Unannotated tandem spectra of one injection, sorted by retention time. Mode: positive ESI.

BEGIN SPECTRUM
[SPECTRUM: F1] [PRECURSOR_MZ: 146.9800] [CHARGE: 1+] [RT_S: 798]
m/z	intensidad %
64.928	17
84.960	7
105.954	9
123.965	100
124.015	25
END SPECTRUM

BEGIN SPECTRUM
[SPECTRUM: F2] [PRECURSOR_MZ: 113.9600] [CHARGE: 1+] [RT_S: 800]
m/z	intensidad %
55.935	7
71.029	100
71.930	6
72.937	24
80.035	23
90.001	25
90.948	9
91.001	28
99.006	17
100.006	10
END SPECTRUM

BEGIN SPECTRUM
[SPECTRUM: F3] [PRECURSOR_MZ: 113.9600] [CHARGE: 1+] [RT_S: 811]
m/z	intensidad %
71.029	100
71.930	6
72.937	23
80.035	18
90.001	23
90.948	9
91.001	23
99.006	12
100.006	7
100.024	5
END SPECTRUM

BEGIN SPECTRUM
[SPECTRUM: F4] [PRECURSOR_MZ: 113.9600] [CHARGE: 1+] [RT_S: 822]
m/z	intensidad %
62.024	5
71.029	100
71.930	7
72.937	21
80.035	19
90.001	24
90.948	8
91.001	25
99.006	13
100.006	9
END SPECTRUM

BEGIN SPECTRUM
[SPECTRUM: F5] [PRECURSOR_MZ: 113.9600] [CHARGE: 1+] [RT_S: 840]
m/z	intensidad %
71.029	100
71.930	6
72.937	21
80.035	20
90.001	30
90.948	9
91.001	27
92.000	5
99.006	15
100.006	9
END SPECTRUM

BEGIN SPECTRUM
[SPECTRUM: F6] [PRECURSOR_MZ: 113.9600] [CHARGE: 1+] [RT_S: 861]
m/z	intensidad %
62.024	4
71.030	100
71.930	5
72.937	21
80.035	20
90.001	32
90.948	8
91.001	30
99.006	17
100.006	8
END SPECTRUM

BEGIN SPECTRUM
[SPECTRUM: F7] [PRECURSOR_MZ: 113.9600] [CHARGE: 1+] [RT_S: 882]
m/z	intensidad %
71.029	100
71.930	6
72.937	18
80.035	18
90.001	31
90.948	8
91.001	30
99.006	19
100.006	13
100.024	4
END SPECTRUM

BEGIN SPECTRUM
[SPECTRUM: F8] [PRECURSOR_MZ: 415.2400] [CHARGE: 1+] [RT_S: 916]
m/z	intensidad %
119.086	100
295.195	17
313.204	90
314.207	4
331.217	38
369.232	6
415.240	5
END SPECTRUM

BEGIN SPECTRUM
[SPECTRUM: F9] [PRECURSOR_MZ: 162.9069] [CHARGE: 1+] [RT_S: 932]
m/z	intensidad %
71.021	12
84.960	86
90.948	12
105.034	42
116.966	40
121.016	15
139.027	23
139.982	100
140.030	16
158.962	21
END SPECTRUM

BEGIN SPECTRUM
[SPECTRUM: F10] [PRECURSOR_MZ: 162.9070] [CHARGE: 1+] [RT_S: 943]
m/z	intensidad %
84.960	100
102.971	16
105.034	65
113.964	24
116.966	49
121.955	14
123.080	15
139.027	17
139.982	83
158.962	13
END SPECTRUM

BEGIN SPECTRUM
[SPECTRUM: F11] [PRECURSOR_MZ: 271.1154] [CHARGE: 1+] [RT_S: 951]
m/z	intensidad %
57.070	6
71.086	19
158.154	22
215.087	5
271.115	100
END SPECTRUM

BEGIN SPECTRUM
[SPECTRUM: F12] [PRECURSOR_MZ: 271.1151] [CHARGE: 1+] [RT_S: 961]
m/z	intensidad %
57.071	4
69.035	4
84.960	5
173.179	5
191.071	5
208.974	4
271.116	100
END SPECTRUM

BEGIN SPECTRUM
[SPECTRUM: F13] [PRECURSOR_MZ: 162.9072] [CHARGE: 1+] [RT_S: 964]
m/z	intensidad %
55.935	17
84.960	91
102.961	18
105.034	72
113.964	38
116.966	30
121.017	24
121.956	21
139.026	28
139.982	100
END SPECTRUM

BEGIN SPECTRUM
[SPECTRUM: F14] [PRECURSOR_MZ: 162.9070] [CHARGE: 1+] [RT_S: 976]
m/z	intensidad %
55.051	15
55.935	14
72.938	28
84.960	100
105.034	75
121.016	29
139.027	28
139.982	73
140.028	22
END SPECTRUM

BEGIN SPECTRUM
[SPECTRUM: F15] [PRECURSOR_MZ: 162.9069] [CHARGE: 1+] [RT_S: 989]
m/z	intensidad %
84.960	76
90.977	21
105.034	100
113.964	25
116.966	23
121.016	28
122.072	24
139.027	28
139.982	72
140.030	20
END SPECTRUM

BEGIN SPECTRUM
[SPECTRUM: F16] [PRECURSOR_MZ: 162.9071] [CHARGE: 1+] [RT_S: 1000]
m/z	intensidad %
82.098	17
84.960	86
90.977	20
98.884	19
105.034	95
121.016	100
139.027	89
139.983	62
END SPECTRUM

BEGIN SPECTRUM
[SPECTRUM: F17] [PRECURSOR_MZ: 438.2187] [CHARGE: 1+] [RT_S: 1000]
m/z	intensidad %
55.935	31
72.937	32
90.948	27
113.964	52
131.974	14
131.987	17
141.959	100
151.977	17
159.969	89
310.158	42
END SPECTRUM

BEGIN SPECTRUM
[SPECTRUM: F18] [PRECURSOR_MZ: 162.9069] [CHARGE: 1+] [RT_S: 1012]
m/z	intensidad %
77.993	24
84.960	58
105.034	38
113.964	40
116.966	31
121.016	100
123.080	29
139.027	39
139.983	58
142.162	25
END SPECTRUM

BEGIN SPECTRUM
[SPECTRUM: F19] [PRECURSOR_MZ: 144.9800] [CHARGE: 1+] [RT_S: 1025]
m/z	intensidad %
62.930	15
85.040	6
103.956	10
121.966	100
144.982	4
END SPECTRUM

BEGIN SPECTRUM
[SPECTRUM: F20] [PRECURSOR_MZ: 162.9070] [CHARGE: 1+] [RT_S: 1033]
m/z	intensidad %
74.985	23
84.960	28
105.034	100
113.964	40
114.981	28
121.076	28
139.027	54
139.982	54
150.863	23
END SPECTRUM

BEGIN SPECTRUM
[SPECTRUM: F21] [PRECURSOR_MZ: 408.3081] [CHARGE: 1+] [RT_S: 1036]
m/z	intensidad %
81.019	100
94.027	29
150.089	15
164.105	14
184.073	86
206.152	15
221.175	22
250.178	66
264.269	44
266.172	19
END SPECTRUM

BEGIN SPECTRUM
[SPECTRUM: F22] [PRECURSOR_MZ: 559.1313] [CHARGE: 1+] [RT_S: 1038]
m/z	intensidad %
59.050	5
82.945	4
90.977	4
103.953	3
155.990	3
433.430	4
559.132	100
END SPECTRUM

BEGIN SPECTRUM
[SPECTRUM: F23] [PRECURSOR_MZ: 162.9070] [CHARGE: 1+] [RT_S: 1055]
m/z	intensidad %
81.070	46
84.960	34
86.911	23
105.034	52
113.964	32
121.016	100
121.102	36
122.072	53
139.027	53
END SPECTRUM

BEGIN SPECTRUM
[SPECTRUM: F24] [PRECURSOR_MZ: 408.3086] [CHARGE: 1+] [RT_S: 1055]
m/z	intensidad %
81.019	100
94.026	32
150.090	8
164.105	9
178.121	15
184.073	88
206.152	7
221.175	9
250.177	43
264.268	49
END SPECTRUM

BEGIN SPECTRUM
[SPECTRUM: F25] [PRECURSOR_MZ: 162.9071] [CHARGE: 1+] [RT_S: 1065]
m/z	intensidad %
67.096	21
84.960	21
105.034	100
113.964	26
121.016	93
122.071	38
122.085	19
139.984	25
155.847	18
END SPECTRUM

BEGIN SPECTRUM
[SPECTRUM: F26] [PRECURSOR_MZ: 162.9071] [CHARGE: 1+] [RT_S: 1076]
m/z	intensidad %
74.036	21
74.050	18
84.960	25
90.977	80
105.034	81
113.965	26
118.968	19
121.016	34
122.071	25
139.027	100
END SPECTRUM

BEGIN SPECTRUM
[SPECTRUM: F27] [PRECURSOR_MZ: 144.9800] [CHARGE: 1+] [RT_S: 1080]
m/z	intensidad %
62.929	15
85.040	6
103.956	10
121.966	100
144.982	4
END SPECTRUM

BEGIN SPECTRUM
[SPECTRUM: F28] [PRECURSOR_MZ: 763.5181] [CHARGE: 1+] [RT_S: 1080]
m/z	intensidad %
59.061	38
60.045	11
101.071	100
END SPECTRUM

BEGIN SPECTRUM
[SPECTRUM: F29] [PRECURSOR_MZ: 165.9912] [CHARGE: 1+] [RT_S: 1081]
m/z	intensidad %
83.061	9
84.960	100
102.970	21
107.061	12
115.964	8
120.981	8
124.087	97
125.071	9
125.082	12
148.087	18
END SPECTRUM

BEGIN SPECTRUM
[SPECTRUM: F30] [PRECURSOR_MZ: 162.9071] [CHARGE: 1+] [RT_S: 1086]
m/z	intensidad %
90.977	73
105.033	91
120.054	39
121.016	84
121.076	46
122.071	59
139.026	100
END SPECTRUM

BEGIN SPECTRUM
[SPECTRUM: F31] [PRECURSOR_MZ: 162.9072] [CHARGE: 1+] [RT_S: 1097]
m/z	intensidad %
90.977	54
105.034	94
113.964	59
121.016	86
121.076	57
122.071	54
139.026	100
END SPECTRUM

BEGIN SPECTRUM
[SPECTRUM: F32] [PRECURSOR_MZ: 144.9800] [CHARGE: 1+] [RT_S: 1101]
m/z	intensidad %
62.929	17
85.040	5
103.956	10
121.966	100
144.982	4
END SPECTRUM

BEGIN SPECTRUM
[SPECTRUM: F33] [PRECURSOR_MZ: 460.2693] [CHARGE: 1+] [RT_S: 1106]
m/z	intensidad %
51.915	7
80.948	10
90.977	12
107.967	7
119.086	100
135.081	31
143.817	7
184.889	12
255.850	7
323.682	8
END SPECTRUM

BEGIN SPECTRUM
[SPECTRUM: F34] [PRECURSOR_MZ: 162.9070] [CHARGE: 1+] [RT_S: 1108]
m/z	intensidad %
90.977	63
99.922	25
105.034	96
113.963	35
121.017	100
139.027	64
END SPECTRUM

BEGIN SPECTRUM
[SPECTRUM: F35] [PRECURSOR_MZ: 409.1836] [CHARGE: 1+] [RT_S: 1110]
m/z	intensidad %
55.055	4
57.070	45
59.991	19
86.097	5
116.053	82
172.116	100
184.074	28
204.088	18
264.269	14
END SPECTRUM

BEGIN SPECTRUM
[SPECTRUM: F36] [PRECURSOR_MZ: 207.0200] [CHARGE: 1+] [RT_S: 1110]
m/z	intensidad %
80.948	8
84.960	24
115.964	100
124.087	8
133.975	30
143.997	9
148.087	11
165.114	28
166.097	9
184.001	11
END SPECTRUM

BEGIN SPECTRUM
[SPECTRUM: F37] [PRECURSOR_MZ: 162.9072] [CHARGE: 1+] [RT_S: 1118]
m/z	intensidad %
62.007	22
90.977	84
105.034	74
115.931	23
121.016	90
122.072	31
139.027	100
140.082	25
156.100	19
END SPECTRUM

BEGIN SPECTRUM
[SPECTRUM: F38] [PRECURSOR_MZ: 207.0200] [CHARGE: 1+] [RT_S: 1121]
m/z	intensidad %
80.948	11
84.960	27
115.964	100
133.975	26
143.997	9
148.087	13
165.114	28
165.992	9
166.098	9
184.001	11
END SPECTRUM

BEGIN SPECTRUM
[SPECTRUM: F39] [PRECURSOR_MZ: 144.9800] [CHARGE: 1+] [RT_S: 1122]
m/z	intensidad %
62.930	16
85.040	5
103.956	10
121.966	100
144.982	4
END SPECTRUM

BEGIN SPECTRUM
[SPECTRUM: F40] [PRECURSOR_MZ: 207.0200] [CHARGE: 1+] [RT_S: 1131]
m/z	intensidad %
80.948	11
84.960	20
115.964	100
124.087	9
133.975	29
148.087	10
165.114	30
165.991	8
166.097	12
184.002	12
END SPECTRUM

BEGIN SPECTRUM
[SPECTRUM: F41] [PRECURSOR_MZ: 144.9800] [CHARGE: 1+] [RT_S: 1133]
m/z	intensidad %
62.929	16
85.040	4
103.956	11
121.966	100
144.982	4
END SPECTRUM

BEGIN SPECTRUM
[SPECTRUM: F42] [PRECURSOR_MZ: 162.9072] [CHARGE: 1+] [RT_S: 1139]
m/z	intensidad %
67.908	17
70.030	18
87.997	19
90.977	79
105.034	78
113.963	22
121.016	100
122.071	35
139.027	44
140.120	18
END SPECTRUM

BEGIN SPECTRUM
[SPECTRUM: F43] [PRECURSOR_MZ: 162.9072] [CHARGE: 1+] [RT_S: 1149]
m/z	intensidad %
57.074	17
90.977	100
96.980	20
121.016	88
121.076	28
122.071	27
139.027	76
END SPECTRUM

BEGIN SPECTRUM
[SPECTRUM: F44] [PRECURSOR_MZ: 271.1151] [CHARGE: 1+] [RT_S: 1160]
m/z	intensidad %
78.944	2
82.038	2
135.003	8
184.890	3
189.113	3
225.111	3
230.140	9
231.123	3
271.115	100
END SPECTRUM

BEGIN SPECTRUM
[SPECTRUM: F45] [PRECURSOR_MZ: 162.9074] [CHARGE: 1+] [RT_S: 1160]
m/z	intensidad %
73.039	14
78.919	15
90.977	91
113.963	19
121.016	34
122.071	36
127.128	16
139.027	100
END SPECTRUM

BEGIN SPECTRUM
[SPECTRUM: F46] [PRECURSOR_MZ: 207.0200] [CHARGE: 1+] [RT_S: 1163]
m/z	intensidad %
80.948	15
84.960	11
115.964	100
124.087	7
133.975	28
165.114	29
165.991	9
166.098	8
184.002	9
190.098	8
END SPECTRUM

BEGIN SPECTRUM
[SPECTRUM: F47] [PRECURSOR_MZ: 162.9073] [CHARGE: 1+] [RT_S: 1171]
m/z	intensidad %
84.952	12
90.977	100
105.034	24
121.016	71
122.071	56
123.078	14
132.992	13
135.067	14
136.087	14
139.027	66
END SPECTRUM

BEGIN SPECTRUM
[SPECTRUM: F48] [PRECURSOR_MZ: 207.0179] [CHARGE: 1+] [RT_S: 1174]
m/z	intensidad %
80.948	16
84.960	8
115.964	100
124.087	8
133.975	32
148.087	10
165.114	24
165.991	8
166.098	9
184.002	14
END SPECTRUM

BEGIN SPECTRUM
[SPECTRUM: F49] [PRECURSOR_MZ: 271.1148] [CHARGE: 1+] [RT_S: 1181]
m/z	intensidad %
50.910	2
64.978	3
89.038	2
124.087	2
135.003	13
148.087	4
189.114	2
230.140	4
271.115	100
END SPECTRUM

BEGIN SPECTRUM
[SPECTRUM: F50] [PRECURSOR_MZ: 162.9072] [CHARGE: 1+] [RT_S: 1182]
m/z	intensidad %
90.977	100
105.034	13
113.964	32
116.972	13
121.016	44
121.076	10
122.071	16
139.026	45
140.082	11
END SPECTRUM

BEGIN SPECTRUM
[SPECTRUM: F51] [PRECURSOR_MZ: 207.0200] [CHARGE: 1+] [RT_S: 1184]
m/z	intensidad %
80.948	14
84.960	7
115.964	100
124.087	7
133.975	30
148.087	9
165.114	23
165.991	6
166.097	7
184.002	10
END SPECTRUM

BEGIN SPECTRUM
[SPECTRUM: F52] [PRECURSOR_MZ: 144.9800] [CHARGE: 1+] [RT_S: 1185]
m/z	intensidad %
62.930	16
103.956	10
121.966	100
END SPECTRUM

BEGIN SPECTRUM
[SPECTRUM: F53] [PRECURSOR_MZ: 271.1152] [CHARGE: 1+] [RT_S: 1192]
m/z	intensidad %
64.978	2
124.088	4
135.003	14
148.087	3
158.037	2
189.113	3
206.088	3
225.111	5
230.139	4
271.115	100
END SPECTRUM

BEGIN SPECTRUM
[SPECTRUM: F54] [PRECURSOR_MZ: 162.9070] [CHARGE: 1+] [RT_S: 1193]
m/z	intensidad %
55.947	10
81.082	10
90.977	100
115.885	13
121.016	54
121.077	12
122.071	65
122.084	17
139.027	47
140.082	11
END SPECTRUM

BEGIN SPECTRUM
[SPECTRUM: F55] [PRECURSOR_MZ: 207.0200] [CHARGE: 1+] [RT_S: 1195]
m/z	intensidad %
80.948	17
115.964	100
124.087	8
133.975	34
148.087	8
165.114	26
165.991	9
166.098	7
184.002	13
190.097	8
END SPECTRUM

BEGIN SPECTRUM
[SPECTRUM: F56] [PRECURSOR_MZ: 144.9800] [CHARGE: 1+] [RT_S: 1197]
m/z	intensidad %
62.929	16
103.956	10
121.966	100
144.982	4
END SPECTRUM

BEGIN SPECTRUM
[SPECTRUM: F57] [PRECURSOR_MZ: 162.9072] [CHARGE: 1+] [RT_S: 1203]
m/z	intensidad %
51.949	9
87.105	11
90.977	100
103.984	11
105.033	20
113.964	18
121.016	59
121.075	20
122.071	51
139.026	93
END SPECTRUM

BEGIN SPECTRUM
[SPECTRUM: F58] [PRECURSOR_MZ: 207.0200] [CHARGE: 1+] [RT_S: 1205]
m/z	intensidad %
80.948	15
83.061	5
115.964	100
124.087	10
133.975	28
148.087	9
165.114	28
165.991	9
166.098	6
184.002	13
END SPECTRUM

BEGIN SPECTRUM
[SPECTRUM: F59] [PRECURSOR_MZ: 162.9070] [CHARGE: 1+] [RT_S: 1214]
m/z	intensidad %
90.977	100
98.087	13
113.964	14
121.016	73
122.071	30
139.027	86
143.066	18
146.071	16
END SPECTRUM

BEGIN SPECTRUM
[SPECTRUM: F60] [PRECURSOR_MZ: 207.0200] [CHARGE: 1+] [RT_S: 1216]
m/z	intensidad %
80.948	19
115.964	100
124.087	10
133.975	26
148.087	13
165.114	28
165.991	8
166.098	11
184.002	13
190.097	8
END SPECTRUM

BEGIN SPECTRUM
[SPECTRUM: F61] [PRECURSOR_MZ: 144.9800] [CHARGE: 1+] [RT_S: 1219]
m/z	intensidad %
62.929	17
103.956	11
121.966	100
END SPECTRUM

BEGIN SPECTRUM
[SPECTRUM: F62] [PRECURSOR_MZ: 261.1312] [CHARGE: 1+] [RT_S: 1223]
m/z	intensidad %
58.066	10
80.948	4
85.988	3
107.967	4
119.879	2
161.955	2
177.817	3
194.011	5
237.066	2
261.131	100
END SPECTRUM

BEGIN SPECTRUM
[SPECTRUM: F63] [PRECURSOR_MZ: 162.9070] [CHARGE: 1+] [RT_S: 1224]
m/z	intensidad %
90.867	10
90.977	100
105.034	11
121.017	64
121.077	11
122.072	22
139.027	64
END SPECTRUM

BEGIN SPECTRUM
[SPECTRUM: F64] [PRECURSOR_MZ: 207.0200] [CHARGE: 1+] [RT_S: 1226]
m/z	intensidad %
80.948	18
115.964	100
124.087	8
133.975	34
148.087	10
165.114	32
165.992	11
166.098	12
184.002	15
190.098	7
END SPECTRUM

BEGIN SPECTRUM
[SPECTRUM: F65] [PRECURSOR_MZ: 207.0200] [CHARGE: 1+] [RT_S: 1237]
m/z	intensidad %
80.948	21
115.964	100
124.087	11
133.975	33
148.087	16
165.114	55
165.991	5
166.098	13
184.001	16
190.097	15
END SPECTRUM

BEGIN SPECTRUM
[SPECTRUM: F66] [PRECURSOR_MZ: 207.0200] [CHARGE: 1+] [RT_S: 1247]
m/z	intensidad %
80.948	19
115.964	100
124.087	16
133.975	30
148.088	14
165.114	54
165.991	10
166.098	17
184.002	14
190.098	12
END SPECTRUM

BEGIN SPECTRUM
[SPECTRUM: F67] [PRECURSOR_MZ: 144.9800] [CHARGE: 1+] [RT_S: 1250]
m/z	intensidad %
62.929	17
103.956	11
121.966	100
END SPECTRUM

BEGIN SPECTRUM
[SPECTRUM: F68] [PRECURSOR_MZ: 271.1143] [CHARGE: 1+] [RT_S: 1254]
m/z	intensidad %
64.978	2
124.087	4
135.003	20
148.087	3
162.997	3
183.965	2
221.829	2
225.109	4
234.917	2
271.115	100
END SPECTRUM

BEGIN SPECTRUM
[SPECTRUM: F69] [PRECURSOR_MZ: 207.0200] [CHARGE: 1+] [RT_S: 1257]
m/z	intensidad %
80.948	18
115.964	100
124.087	16
133.975	26
148.087	16
165.114	51
165.991	12
166.098	15
184.002	14
190.098	6
END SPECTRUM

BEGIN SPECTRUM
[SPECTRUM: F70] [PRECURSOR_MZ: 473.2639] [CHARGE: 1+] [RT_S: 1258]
m/z	intensidad %
59.061	100
64.978	10
184.889	18
417.280	4
END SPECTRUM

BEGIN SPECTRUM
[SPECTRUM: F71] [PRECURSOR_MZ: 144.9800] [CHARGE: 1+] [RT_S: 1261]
m/z	intensidad %
62.929	17
103.956	11
121.966	100
144.982	4
END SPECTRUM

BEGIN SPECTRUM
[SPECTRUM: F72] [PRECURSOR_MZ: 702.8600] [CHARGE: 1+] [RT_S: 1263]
m/z	intensidad %
52.017	4
90.977	53
158.964	61
226.952	100
264.706	5
271.009	5
362.928	10
364.273	4
380.714	5
END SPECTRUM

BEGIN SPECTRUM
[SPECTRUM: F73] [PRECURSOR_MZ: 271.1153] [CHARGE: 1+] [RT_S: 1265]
m/z	intensidad %
53.932	2
73.996	2
124.088	3
135.003	15
225.110	5
230.140	4
271.115	100
END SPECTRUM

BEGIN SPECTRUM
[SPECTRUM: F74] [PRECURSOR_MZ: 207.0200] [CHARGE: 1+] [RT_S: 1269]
m/z	intensidad %
80.948	15
83.060	13
115.964	100
124.087	14
133.975	31
148.087	23
165.114	78
166.098	28
184.001	8
190.098	18
END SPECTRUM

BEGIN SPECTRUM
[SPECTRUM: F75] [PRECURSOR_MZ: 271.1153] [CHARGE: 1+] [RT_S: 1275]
m/z	intensidad %
135.003	28
148.087	3
230.142	5
271.115	100
END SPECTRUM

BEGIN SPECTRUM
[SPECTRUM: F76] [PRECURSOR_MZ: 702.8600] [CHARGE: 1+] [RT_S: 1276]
m/z	intensidad %
90.977	55
158.964	61
226.952	100
294.941	5
362.926	15
631.259	5
END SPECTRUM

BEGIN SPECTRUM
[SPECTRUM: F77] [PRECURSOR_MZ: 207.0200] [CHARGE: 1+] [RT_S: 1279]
m/z	intensidad %
83.060	9
115.964	100
124.087	18
133.975	29
148.087	25
165.114	86
165.991	8
166.098	25
184.002	10
190.097	20
END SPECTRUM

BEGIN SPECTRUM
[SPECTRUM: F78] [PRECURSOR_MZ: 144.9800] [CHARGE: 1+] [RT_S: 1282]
m/z	intensidad %
62.929	17
103.956	11
121.966	100
144.982	4
END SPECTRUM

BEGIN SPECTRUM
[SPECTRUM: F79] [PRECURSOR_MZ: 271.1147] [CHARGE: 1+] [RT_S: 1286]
m/z	intensidad %
64.978	2
135.003	30
148.086	4
162.998	3
230.140	4
271.115	100
END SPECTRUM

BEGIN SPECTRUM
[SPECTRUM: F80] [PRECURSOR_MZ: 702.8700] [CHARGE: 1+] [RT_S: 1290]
m/z	intensidad %
90.977	44
158.964	61
226.952	100
362.929	7
END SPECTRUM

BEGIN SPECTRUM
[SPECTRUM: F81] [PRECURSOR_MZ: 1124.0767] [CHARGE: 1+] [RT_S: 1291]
m/z	intensidad %
53.905	5
96.016	6
227.978	7
234.062	7
542.310	6
559.517	100
560.520	11
587.550	90
588.551	13
630.487	7
END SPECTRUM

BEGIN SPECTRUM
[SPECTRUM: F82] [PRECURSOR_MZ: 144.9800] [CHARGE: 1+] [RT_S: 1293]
m/z	intensidad %
62.929	16
103.956	12
121.966	100
END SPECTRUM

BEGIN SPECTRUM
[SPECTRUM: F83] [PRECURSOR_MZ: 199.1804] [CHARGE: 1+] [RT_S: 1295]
m/z	intensidad %
62.982	6
64.978	12
74.097	46
90.977	100
100.076	6
158.154	15
158.964	10
199.181	13
END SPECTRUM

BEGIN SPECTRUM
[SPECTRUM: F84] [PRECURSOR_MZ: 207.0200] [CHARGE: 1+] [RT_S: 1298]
m/z	intensidad %
83.061	9
115.964	100
124.087	24
133.975	25
148.087	35
149.071	9
165.114	90
166.098	33
184.002	12
190.097	12
END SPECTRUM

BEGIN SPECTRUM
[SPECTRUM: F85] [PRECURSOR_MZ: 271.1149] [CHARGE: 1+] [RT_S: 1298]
m/z	intensidad %
74.916	3
135.002	27
162.998	4
172.887	3
225.110	5
271.115	100
END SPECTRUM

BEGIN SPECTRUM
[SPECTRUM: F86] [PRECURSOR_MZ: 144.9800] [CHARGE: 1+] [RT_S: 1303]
m/z	intensidad %
62.929	16
103.956	11
121.966	100
144.982	4
END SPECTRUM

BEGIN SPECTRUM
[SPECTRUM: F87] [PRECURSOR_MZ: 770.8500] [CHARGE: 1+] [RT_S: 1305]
m/z	intensidad %
60.978	4
90.977	42
158.964	50
226.952	100
292.127	5
362.927	7
543.457	5
END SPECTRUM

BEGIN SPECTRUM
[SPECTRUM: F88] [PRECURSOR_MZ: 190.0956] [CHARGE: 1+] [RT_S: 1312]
m/z	intensidad %
73.029	22
87.977	39
104.008	66
107.060	34
108.904	56
123.973	23
125.072	27
148.088	9
149.931	41
190.096	100
END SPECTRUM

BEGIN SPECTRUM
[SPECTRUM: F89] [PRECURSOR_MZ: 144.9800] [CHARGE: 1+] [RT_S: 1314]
m/z	intensidad %
62.929	17
103.956	11
121.966	100
144.982	4
END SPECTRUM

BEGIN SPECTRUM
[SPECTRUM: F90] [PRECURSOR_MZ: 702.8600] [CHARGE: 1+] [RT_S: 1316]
m/z	intensidad %
90.977	48
158.964	60
226.952	100
362.929	5
END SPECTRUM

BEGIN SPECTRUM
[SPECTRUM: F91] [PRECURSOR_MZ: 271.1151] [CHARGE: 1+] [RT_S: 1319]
m/z	intensidad %
61.892	3
90.977	4
135.003	31
162.998	5
225.111	6
271.115	100
END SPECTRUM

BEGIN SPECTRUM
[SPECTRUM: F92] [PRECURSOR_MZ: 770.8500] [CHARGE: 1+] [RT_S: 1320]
m/z	intensidad %
90.977	44
97.101	4
133.861	4
158.964	58
226.952	100
362.927	5
END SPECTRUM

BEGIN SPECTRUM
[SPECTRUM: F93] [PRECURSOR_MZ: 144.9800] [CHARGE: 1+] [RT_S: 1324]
m/z	intensidad %
62.929	16
103.956	11
121.966	100
144.982	4
END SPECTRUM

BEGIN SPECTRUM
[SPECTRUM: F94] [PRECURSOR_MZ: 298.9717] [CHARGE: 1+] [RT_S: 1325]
m/z	intensidad %
90.977	39
162.998	100
184.889	5
230.985	8
END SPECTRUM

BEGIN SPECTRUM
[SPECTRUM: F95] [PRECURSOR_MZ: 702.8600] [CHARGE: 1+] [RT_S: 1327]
m/z	intensidad %
90.977	50
158.964	65
226.952	100
362.928	13
END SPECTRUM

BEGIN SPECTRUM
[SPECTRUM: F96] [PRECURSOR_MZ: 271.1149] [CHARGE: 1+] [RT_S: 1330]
m/z	intensidad %
62.938	3
65.884	2
105.866	3
135.003	34
146.839	3
162.998	5
225.111	5
271.115	100
END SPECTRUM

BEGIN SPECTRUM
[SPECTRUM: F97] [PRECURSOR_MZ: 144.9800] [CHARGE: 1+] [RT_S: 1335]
m/z	intensidad %
62.929	17
103.956	11
121.966	100
144.982	4
END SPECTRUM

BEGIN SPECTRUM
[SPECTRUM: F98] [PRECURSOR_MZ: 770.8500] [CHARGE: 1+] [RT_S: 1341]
m/z	intensidad %
90.977	44
158.964	66
226.952	100
362.928	13
END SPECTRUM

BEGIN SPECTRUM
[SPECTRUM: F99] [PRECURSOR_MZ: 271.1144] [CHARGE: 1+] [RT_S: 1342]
m/z	intensidad %
50.070	3
67.024	3
83.985	3
102.003	4
126.849	4
135.003	33
225.111	6
271.115	100
END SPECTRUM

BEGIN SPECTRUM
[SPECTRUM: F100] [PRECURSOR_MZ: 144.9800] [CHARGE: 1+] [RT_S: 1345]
m/z	intensidad %
62.929	17
103.956	11
121.966	100
END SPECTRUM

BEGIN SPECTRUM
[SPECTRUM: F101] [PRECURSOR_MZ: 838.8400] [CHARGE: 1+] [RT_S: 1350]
m/z	intensidad %
90.977	29
158.964	60
226.952	100
281.020	5
293.699	5
362.927	16
419.119	5
430.915	18
612.103	6
671.792	5
END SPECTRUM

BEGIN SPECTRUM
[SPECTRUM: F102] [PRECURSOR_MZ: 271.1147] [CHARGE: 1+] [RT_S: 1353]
m/z	intensidad %
65.989	2
133.893	3
135.002	31
141.050	2
162.999	5
215.900	3
271.115	100
END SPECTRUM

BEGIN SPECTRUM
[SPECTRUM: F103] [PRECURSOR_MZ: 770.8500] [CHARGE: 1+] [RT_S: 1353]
m/z	intensidad %
90.977	41
158.964	64
226.952	100
362.927	14
END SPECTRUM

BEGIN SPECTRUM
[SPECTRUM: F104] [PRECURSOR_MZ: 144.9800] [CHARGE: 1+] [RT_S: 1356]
m/z	intensidad %
62.929	15
103.956	11
121.966	100
END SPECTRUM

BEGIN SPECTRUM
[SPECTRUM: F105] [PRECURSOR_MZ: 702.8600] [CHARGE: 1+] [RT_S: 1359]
m/z	intensidad %
90.977	51
158.964	56
226.952	100
362.928	12
END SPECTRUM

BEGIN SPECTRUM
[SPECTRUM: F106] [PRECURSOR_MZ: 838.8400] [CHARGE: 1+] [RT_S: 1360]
m/z	intensidad %
90.977	45
158.964	61
226.952	100
249.187	4
334.944	5
362.927	10
430.913	7
507.539	4
584.721	5
604.158	5
END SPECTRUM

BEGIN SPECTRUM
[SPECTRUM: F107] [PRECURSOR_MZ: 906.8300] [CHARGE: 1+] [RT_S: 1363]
m/z	intensidad %
53.898	6
79.989	5
90.977	34
158.964	49
193.867	6
226.952	100
362.926	13
690.034	8
717.636	8
END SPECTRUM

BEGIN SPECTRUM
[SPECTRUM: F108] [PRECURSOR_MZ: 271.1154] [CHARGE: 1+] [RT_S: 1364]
m/z	intensidad %
60.930	2
114.958	2
135.003	36
162.998	4
230.139	5
271.115	100
END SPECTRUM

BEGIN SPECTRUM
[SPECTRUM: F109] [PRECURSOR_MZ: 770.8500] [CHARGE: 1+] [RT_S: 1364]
m/z	intensidad %
90.977	53
158.964	67
226.952	100
294.940	4
362.927	17
430.920	4
END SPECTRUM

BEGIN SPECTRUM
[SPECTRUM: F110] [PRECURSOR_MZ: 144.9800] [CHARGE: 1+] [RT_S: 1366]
m/z	intensidad %
62.929	17
103.956	12
121.966	100
END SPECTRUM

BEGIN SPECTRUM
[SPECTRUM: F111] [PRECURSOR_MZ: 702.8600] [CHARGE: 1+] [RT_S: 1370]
m/z	intensidad %
90.977	49
158.964	64
226.952	100
362.927	14
END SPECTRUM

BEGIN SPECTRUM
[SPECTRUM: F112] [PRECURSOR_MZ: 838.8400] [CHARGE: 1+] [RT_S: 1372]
m/z	intensidad %
90.977	53
111.023	4
152.192	4
158.964	59
226.952	100
362.927	17
551.168	4
END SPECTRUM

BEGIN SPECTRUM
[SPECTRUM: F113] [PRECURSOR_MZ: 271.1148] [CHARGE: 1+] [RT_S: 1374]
m/z	intensidad %
106.071	2
135.003	25
225.109	5
230.140	5
271.115	100
END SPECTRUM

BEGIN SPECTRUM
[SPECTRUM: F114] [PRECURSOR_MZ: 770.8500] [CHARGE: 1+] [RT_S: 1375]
m/z	intensidad %
90.977	41
158.964	47
226.952	100
294.939	4
362.927	14
END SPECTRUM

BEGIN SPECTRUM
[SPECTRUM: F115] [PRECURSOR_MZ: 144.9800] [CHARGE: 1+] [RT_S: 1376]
m/z	intensidad %
62.929	17
103.956	12
121.966	100
END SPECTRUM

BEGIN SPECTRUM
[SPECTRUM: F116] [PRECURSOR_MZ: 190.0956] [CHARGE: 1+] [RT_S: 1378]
m/z	intensidad %
73.029	20
87.977	43
104.008	79
107.061	36
108.904	100
125.072	36
148.088	22
149.931	56
167.942	10
190.096	75
END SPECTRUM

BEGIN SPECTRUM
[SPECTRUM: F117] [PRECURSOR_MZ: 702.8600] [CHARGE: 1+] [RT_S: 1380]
m/z	intensidad %
90.977	48
158.964	51
226.952	100
362.927	14
END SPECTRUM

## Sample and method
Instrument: Q-Exactive plus
Study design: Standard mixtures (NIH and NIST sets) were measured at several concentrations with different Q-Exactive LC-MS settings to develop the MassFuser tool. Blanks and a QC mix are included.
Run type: blank
Method: MS1 resolution 17K, TOP8
Project: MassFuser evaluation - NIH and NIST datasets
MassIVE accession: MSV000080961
